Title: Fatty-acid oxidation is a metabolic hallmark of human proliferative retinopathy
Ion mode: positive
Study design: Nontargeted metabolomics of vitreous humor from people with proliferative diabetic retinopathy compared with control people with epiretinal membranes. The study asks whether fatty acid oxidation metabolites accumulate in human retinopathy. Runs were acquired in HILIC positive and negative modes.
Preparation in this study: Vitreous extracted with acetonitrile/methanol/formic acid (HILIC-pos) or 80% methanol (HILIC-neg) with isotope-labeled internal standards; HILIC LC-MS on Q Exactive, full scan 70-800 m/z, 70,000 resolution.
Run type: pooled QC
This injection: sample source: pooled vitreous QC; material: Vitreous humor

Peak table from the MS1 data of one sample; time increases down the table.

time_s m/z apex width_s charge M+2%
281 182.068 5.5e5 5 - -
281 169.050 4.3e5 8 - -
281 408.063 3.3e5 7 - -
281 187.061 3.0e5 19 - -
281 219.113 2.3e5 8 - -
281 302.072 2.0e5 12 - -
281 330.086 2.0e5 2 - -
281 240.054 2.0e5 5 - -
281 213.960 1.9e5 4 - -
281 111.044 1.7e5 23 - -
281 244.958 1.6e5 5 - -
281 115.076 1.4e5 55 - -
281 123.081 1.2e5 44 - -
281 185.965 1.2e5 4 - -
281 123.044 1.2e5 24 - -
281 224.989 1.1e5 5 - -
281 246.098 1.1e5 4 - -
281 386.148 1.1e5 6 - -
281 295.049 9.7e4 8 - -
281 220.097 8.8e4 6 - -
281 100.510 8.8e4 13 - -
281 282.280 8.8e4 3 - -
281 492.139 8.0e4 4 - -
281 223.989 8.8e5 40 1 -
281 116.071 5.5e5 6 - -
281 182.962 2.9e5 45 - -
281 200.973 1.6e5 10 - -
281 311.969 1.6e5 3 - -
281 77.039 1.1e5 6 - -
281 354.945 1.0e5 2 - -
281 127.112 9.6e4 67 - -
281 83.049 8.5e4 27 - -
282 310.177 7.7e5 3 1 -
282 110.522 4.2e5 8 - -
282 109.023 3.0e5 8 - -
282 99.014 2.7e5 3 - -
282 266.116 2.6e5 8 - -
282 81.070 1.1e5 64 - -
282 110.519 1.0e5 8 - -
282 131.534 9.9e4 7 - -
282 99.012 8.8e4 8 - -
282 89.507 8.7e5 8 - -
282 304.130 2.4e5 6 - -
282 159.970 2.4e5 7 - -
282 99.512 2.3e5 8 - -
282 181.989 2.1e5 7 - -
282 109.522 1.9e5 8 - -
282 139.964 1.6e5 6 - -
282 108.023 1.4e5 8 - -
282 110.521 1.3e5 9 - -
282 215.096 1.1e5 7 - -
283 138.996 5.8e5 7 - -
283 99.014 2.3e5 6 - -
283 112.018 2.1e5 9 - -
283 97.969 2.0e5 6 - -
283 98.014 1.7e5 9 - -
283 186.981 1.3e5 8 - -
283 362.255 1.2e5 7 - -
283 183.987 9.2e4 7 - -
284 287.101 5.1e5 5 1 -
284 180.990 2.3e5 8 - -
284 140.962 1.4e5 9 - -
284 326.233 9.2e4 8 - -
284 121.065 8.3e4 41 - -
284 331.106 1.5e5 6 - -
284 142.997 1.2e5 44 - -
284 732.549 1.2e5 10 1 -
284 224.996 1.1e5 4 - -
284 334.915 8.7e4 5 - -
285 111.020 6.3e5 5 - -
285 97.515 2.1e5 10 - -
285 276.017 1.4e5 8 - -
285 146.981 1.4e6 14 - -
285 119.069 2.1e5 53 - -
285 167.071 9.9e4 23 - -
286 243.135 5.8e5 10 - -
286 171.960 1.5e5 6 - -
286 280.996 1.4e5 6 - -
286 130.534 9.2e4 8 - -
286 213.983 9.9e5 4 - -
286 133.927 5.5e5 5 - -
286 270.967 3.5e5 3 - -
286 215.090 2.4e5 71 - -
286 215.980 2.4e5 5 - -
286 173.957 1.6e5 5 - -
286 176.953 1.2e5 7 - -
286 195.483 1.1e5 6 - -
286 129.935 1.1e5 4 - -
286 282.120 1.0e5 7 - -
286 127.076 9.0e4 15 - -
286 133.930 8.7e4 7 - -
287 113.964 1.3e6 10 - -
287 154.991 9.7e5 10 1 -
287 155.975 9.6e5 8 1 -
287 174.969 6.2e5 6 - -
287 167.975 5.0e5 6 - -
287 197.001 3.9e5 9 - -
287 170.961 3.8e5 5 - -
287 150.020 3.6e5 8 2 -
287 234.991 3.0e5 8 - -
